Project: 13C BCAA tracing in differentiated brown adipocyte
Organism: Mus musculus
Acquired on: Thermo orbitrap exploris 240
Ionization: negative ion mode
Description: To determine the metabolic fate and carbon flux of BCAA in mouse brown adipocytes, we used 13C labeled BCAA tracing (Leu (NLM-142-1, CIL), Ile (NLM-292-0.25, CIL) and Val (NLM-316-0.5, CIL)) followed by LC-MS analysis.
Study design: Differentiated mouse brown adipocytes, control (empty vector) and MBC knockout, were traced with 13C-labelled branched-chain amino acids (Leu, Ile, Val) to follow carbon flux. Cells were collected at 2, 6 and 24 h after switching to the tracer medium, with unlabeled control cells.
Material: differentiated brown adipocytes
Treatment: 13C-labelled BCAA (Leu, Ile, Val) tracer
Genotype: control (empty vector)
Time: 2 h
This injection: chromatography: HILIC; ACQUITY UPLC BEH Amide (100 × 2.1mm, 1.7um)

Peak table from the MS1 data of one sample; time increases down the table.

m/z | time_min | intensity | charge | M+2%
293.1760 | 8.81 | 1.7e5 | - | -
146.9660 | 8.81 | 1.2e5 | - | -
309.1047 | 8.81 | 1.2e5 | - | -
313.1859 | 8.81 | 1.1e5 | - | -
369.1125 | 8.81 | 9.3e4 | - | -
397.0405 | 8.81 | 9.2e4 | - | -
320.0623 | 8.81 | 8.3e4 | - | -
265.0572 | 8.81 | 7.3e4 | - | -
119.0350 | 8.82 | 3.8e5 | - | -
73.0295 | 8.82 | 2.8e5 | - | -
355.9774 | 8.82 | 1.4e5 | - | -
179.0381 | 8.91 | 1.9e5 | - | -
154.9474 | 8.92 | 6.6e5 | - | -
174.9550 | 8.92 | 3.2e5 | - | -
304.1880 | 8.92 | 9.3e4 | - | -
201.0255 | 8.93 | 1.0e6 | - | -
195.9058 | 8.93 | 5.9e5 | - | -
101.0244 | 8.93 | 2.9e5 | - | -
323.1462 | 8.93 | 1.4e5 | - | -
117.9287 | 8.93 | 7.6e4 | - | -
121.0885 | 8.95 | 1.9e5 | - | -
73.0295 | 8.96 | 2.5e5 | - | -
119.0350 | 8.98 | 3.9e5 | - | -
101.0244 | 8.98 | 2.7e5 | - | -
171.1027 | 8.98 | 7.5e4 | - | -
174.9550 | 8.99 | 2.8e5 | - | -
201.0255 | 9.00 | 1.1e6 | - | -
247.9900 | 9.02 | 1.8e5 | - | -
116.9286 | 9.03 | 6.3e5 | - | -
202.0264 | 9.04 | 1.4e5 | - | -
101.0244 | 9.06 | 2.7e5 | - | -
119.0350 | 9.09 | 3.8e5 | - | -
166.9838 | 9.13 | 3.3e5 | - | -
179.0381 | 9.13 | 2.2e5 | - | -
73.0295 | 9.14 | 2.5e5 | - | -
365.0312 | 9.15 | 1.5e5 | - | -
202.0290 | 9.15 | 7.3e4 | - | -
223.0200 | 9.18 | 2.0e5 | 1 | -
112.9856 | 9.21 | 8.8e5 | - | -
154.9474 | 9.21 | 6.7e5 | - | -
195.9058 | 9.21 | 6.3e5 | - | -
89.0254 | 9.21 | 8.4e4 | - | -
116.9286 | 9.24 | 5.7e5 | - | -
174.9550 | 9.24 | 3.3e5 | - | -
203.0231 | 9.24 | 1.6e5 | - | -
162.9824 | 9.25 | 1.8e5 | - | -
179.0381 | 9.28 | 2.0e5 | - | -
201.0255 | 9.29 | 1.0e6 | - | -
166.9837 | 9.29 | 3.6e5 | - | -
283.0287 | 9.29 | 3.4e5 | - | -
305.0233 | 9.29 | 9.9e4 | - | -
121.0885 | 9.35 | 1.7e5 | - | -
236.9531 | 9.36 | 3.9e5 | - | -
195.9058 | 9.40 | 6.7e5 | - | -
154.9474 | 9.42 | 7.6e5 | - | -
201.0255 | 9.43 | 1.0e6 | - | -
179.0381 | 9.46 | 2.2e5 | - | -
447.0346 | 9.46 | 7.8e4 | - | -
73.0295 | 9.47 | 2.5e5 | - | -
154.9474 | 9.50 | 7.6e5 | - | -
101.0244 | 9.51 | 2.5e5 | - | -
154.9474 | 9.55 | 8.0e5 | - | -
166.9837 | 9.55 | 4.0e5 | - | -
123.9021 | 9.55 | 8.8e4 | - | -
195.9058 | 9.57 | 6.9e5 | - | -
121.0295 | 9.57 | 1.6e5 | - | -
196.9028 | 9.57 | 1.1e5 | - | -
350.8600 | 9.58 | 2.0e5 | - | -
292.9460 | 9.58 | 1.9e5 | - | -
184.0285 | 9.58 | 8.2e4 | - | -
233.9787 | 9.61 | 1.3e5 | - | -
136.1075 | 9.62 | 1.4e5 | - | -
75.0088 | 9.65 | 2.1e5 | - | -
101.0244 | 9.66 | 2.6e5 | - | -
179.0381 | 9.66 | 2.3e5 | - | -
364.8888 | 9.66 | 8.9e4 | - | -
234.9759 | 9.67 | 1.0e5 | - | -
119.0350 | 9.69 | 4.3e5 | - | -
233.9243 | 9.70 | 1.8e5 | - | -
250.9816 | 9.70 | 1.1e5 | - | -
196.9943 | 9.73 | 5.0e5 | - | -
227.0050 | 9.73 | 2.5e5 | - | -
325.9675 | 9.73 | 8.1e4 | - | -
112.9856 | 9.74 | 9.3e5 | - | -
314.9308 | 9.74 | 2.8e5 | - | -
234.9215 | 9.74 | 1.1e5 | - | -
174.9547 | 9.76 | 4.5e5 | - | -
391.9079 | 9.76 | 2.8e5 | - | -
315.9280 | 9.77 | 1.8e5 | - | -
295.9205 | 9.77 | 9.5e4 | - | -
244.9611 | 9.77 | 7.7e4 | - | -
179.0381 | 9.78 | 2.1e5 | - | -
299.0064 | 9.78 | 1.9e5 | 1 | -
683.2678 | 9.78 | 1.6e5 | 1 | -
129.0558 | 9.78 | 7.6e4 | - | -
237.9502 | 9.80 | 1.5e5 | - | -
381.0093 | 9.80 | 8.6e4 | - | -
173.9575 | 9.81 | 6.5e5 | - | -
119.0350 | 9.81 | 4.4e5 | - | -
392.9074 | 9.81 | 7.1e4 | - | -
217.0030 | 9.84 | 5.8e5 | - | -
155.9470 | 9.84 | 1.0e5 | 1 | -
202.0728 | 9.84 | 7.3e4 | - | -
112.9856 | 9.87 | 9.6e5 | - | -
154.9474 | 9.87 | 8.1e5 | - | -
116.9286 | 9.87 | 4.6e5 | - | -
174.9924 | 9.87 | 9.7e4 | - | -
232.9247 | 9.88 | 1.1e6 | - | -
195.9058 | 9.88 | 5.6e5 | - | -
179.0381 | 9.88 | 2.5e5 | - | -
161.0455 | 9.88 | 1.9e5 | - | -
126.9051 | 9.91 | 1.8e5 | - | -
114.9363 | 9.91 | 9.5e4 | - | -
312.8991 | 9.91 | 7.1e4 | - | -
292.8916 | 9.92 | 2.1e5 | - | -
288.9091 | 9.92 | 1.8e5 | - | -
174.9621 | 9.92 | 1.0e5 | - | -
332.8596 | 9.92 | 7.8e4 | - | -
310.9022 | 9.94 | 5.1e5 | - | -
286.9121 | 9.94 | 4.6e5 | - | -
135.9451 | 9.94 | 3.1e5 | - | -
311.9018 | 9.94 | 1.2e5 | - | -
210.9316 | 9.95 | 6.1e5 | - | -
179.0381 | 9.95 | 2.6e5 | - | -
254.9612 | 9.95 | 2.3e5 | - | -
254.8820 | 9.95 | 2.3e5 | - | -
209.9342 | 9.95 | 1.6e5 | 1 | 35
370.8683 | 9.95 | 1.0e5 | 1 | -
235.1816 | 9.96 | 2.6e5 | 1 | -
304.9280 | 9.96 | 7.7e4 | - | -
252.8842 | 9.98 | 2.3e5 | - | -
162.9559 | 9.98 | 1.7e5 | - | -
336.9644 | 9.98 | 7.7e4 | - | -
246.9813 | 9.98 | 7.7e4 | - | -
191.0198 | 9.99 | 4.6e5 | 1 | 10
184.9379 | 9.99 | 1.4e5 | - | -
88.9880 | 9.99 | 1.2e5 | - | -
132.0303 | 9.99 | 7.1e4 | - | -
135.9451 | 10.00 | 5.2e5 | - | -
394.9741 | 10.00 | 2.4e5 | 1 | 45
252.9244 | 10.00 | 1.2e5 | - | -
164.9513 | 10.02 | 8.2e4 | - | -
414.8755 | 10.03 | 2.3e5 | 1 | 22
474.8425 | 10.03 | 2.2e5 | 1 | 20
340.9236 | 10.03 | 1.8e5 | - | -
396.8647 | 10.03 | 1.3e5 | 1 | -
179.0381 | 10.05 | 2.8e5 | - | -
348.9342 | 10.05 | 9.6e4 | 1 | 23
119.0350 | 10.06 | 3.2e5 | - | -
418.9012 | 10.10 | 2.1e5 | - | -
338.8948 | 10.11 | 1.4e5 | 1 | 7
360.9343 | 10.11 | 1.2e5 | 1 | 18
181.0094 | 10.13 | 1.2e5 | - | -
96.9601 | 10.13 | 8.5e4 | - | -
336.8986 | 10.16 | 1.0e6 | 1 | -
335.9023 | 10.21 | 2.6e5 | - | -
94.9806 | 10.28 | 1.1e6 | - | -
440.8720 | 10.28 | 1.2e5 | 1 | -
417.9047 | 10.28 | 7.6e4 | - | -
277.9314 | 10.30 | 1.2e5 | - | -
276.9317 | 10.31 | 6.4e5 | - | -
275.9354 | 10.31 | 1.8e5 | - | -
278.9285 | 10.31 | 7.1e4 | - | -
404.9414 | 10.35 | 8.4e4 | - | -
380.9049 | 10.37 | 2.3e5 | 1 | -
379.9086 | 10.37 | 1.2e5 | - | -
146.9660 | 10.38 | 5.0e5 | - | -
119.0170 | 10.38 | 2.7e5 | - | -
343.8981 | 10.38 | 1.2e5 | - | -
241.0014 | 10.41 | 1.2e5 | - | -
172.9579 | 10.44 | 8.8e5 | - | -
135.9451 | 10.44 | 5.5e5 | - | -
119.0170 | 10.44 | 4.6e5 | - | -
76.9700 | 10.46 | 5.0e5 | - | -
383.9338 | 10.46 | 1.7e5 | 1 | 8
279.9606 | 10.46 | 1.3e5 | - | -
303.0007 | 10.46 | 8.8e4 | - | -
382.9375 | 10.46 | 8.2e4 | - | -
357.9374 | 10.48 | 1.1e6 | 1 | 10
339.9268 | 10.48 | 9.0e5 | - | -
146.9660 | 10.48 | 7.9e5 | - | -
303.9971 | 10.48 | 3.5e5 | 1 | 7
338.9304 | 10.48 | 2.2e5 | - | -
330.9191 | 10.48 | 1.7e5 | - | -
198.9544 | 10.48 | 1.4e5 | - | -
341.9236 | 10.48 | 9.7e4 | - | -
356.9410 | 10.49 | 2.8e5 | - | -
332.9161 | 10.49 | 7.5e4 | - | -
258.9211 | 10.51 | 3.3e5 | - | -
257.9248 | 10.51 | 8.9e4 | - | -
212.0751 | 10.51 | 7.9e4 | - | -
179.0381 | 10.52 | 3.5e5 | - | -
222.9908 | 10.52 | 9.0e4 | - | -
91.0401 | 10.53 | 5.4e5 | 1 | -
96.9774 | 10.53 | 4.2e5 | - | -
299.9718 | 10.53 | 1.1e5 | - | -
71.0139 | 10.53 | 7.0e4 | - | -
300.9681 | 10.55 | 4.2e5 | - | -
96.9697 | 10.55 | 2.6e5 | - | -
182.9886 | 10.55 | 2.2e5 | - | -
154.9474 | 10.57 | 5.0e5 | - | -
76.9700 | 10.59 | 1.0e6 | - | -
96.9774 | 10.59 | 4.9e5 | - | -
121.0303 | 10.61 | 1.7e5 | - | -
154.9474 | 10.64 | 5.3e5 | - | -
96.9698 | 10.64 | 3.9e5 | - | -
151.0612 | 10.66 | 3.1e5 | - | -
137.9406 | 10.68 | 9.0e5 | - | -
96.9698 | 10.70 | 4.3e5 | - | -
121.0295 | 10.70 | 3.6e5 | - | -
182.9886 | 10.70 | 2.6e5 | - | -
179.9890 | 10.74 | 5.8e5 | - | -
96.9698 | 10.75 | 4.6e5 | - | -
162.9824 | 10.75 | 2.4e5 | - | -
179.0381 | 10.77 | 2.9e5 | - | -
182.9886 | 10.78 | 2.4e5 | - | -
98.9668 | 10.78 | 1.8e5 | - | -
85.0295 | 10.81 | 2.6e5 | - | -
179.0381 | 10.83 | 3.2e5 | - | -
96.9774 | 10.87 | 5.2e5 | - | -
151.0612 | 10.87 | 2.8e5 | - | -
95.9802 | 10.90 | 7.8e5 | - | -
179.0381 | 10.92 | 3.5e5 | - | -
151.0612 | 10.92 | 2.8e5 | - | -
174.9550 | 10.93 | 2.8e5 | - | -
76.9700 | 10.94 | 1.1e6 | - | -
96.9698 | 10.94 | 3.7e5 | - | -
96.9774 | 11.00 | 5.2e5 | - | -
179.0381 | 11.00 | 3.6e5 | - | -
151.0612 | 11.01 | 2.9e5 | - | -
179.9889 | 11.04 | 6.2e5 | - | -
154.9474 | 11.07 | 6.3e5 | - | -
76.9700 | 11.13 | 1.1e6 | - | -
154.9474 | 11.13 | 6.9e5 | - | -
179.0381 | 11.13 | 3.8e5 | - | -
173.9575 | 11.15 | 5.3e5 | - | -
182.9886 | 11.15 | 2.5e5 | - | -
156.9985 | 11.19 | 1.4e5 | - | -
159.0095 | 11.22 | 2.4e5 | 1 | -
151.0612 | 11.23 | 2.4e5 | - | -
137.9406 | 11.27 | 5.3e5 | - | -
151.0612 | 11.29 | 2.5e5 | - | -
179.0381 | 11.30 | 4.1e5 | - | -
121.0311 | 11.30 | 1.8e5 | - | -
176.9837 | 11.33 | 2.0e5 | - | -
117.9287 | 11.34 | 1.9e5 | - | -
146.9660 | 11.35 | 8.5e5 | - | -
176.9836 | 11.38 | 2.0e5 | - | -
154.9474 | 11.41 | 6.7e5 | - | -
134.9732 | 11.41 | 3.0e5 | - | -
105.9894 | 11.41 | 1.7e5 | - | -
89.0244 | 11.45 | 7.8e5 | - | -
94.0047 | 11.48 | 2.2e5 | - | -
96.9774 | 11.57 | 4.3e5 | - | -
176.9836 | 11.57 | 2.0e5 | - | -
146.9660 | 11.64 | 1.0e6 | - | -
76.9700 | 11.70 | 8.9e5 | - | -
146.9660 | 11.82 | 1.1e6 | - | -
73.0295 | 11.82 | 9.9e5 | - | -
182.9886 | 11.83 | 3.3e5 | - | -
154.9474 | 11.86 | 5.9e5 | - | -
134.9732 | 11.86 | 3.0e5 | - | -
76.9700 | 11.89 | 8.6e5 | - | -
135.0452 | 11.97 | 1.6e5 | - | -
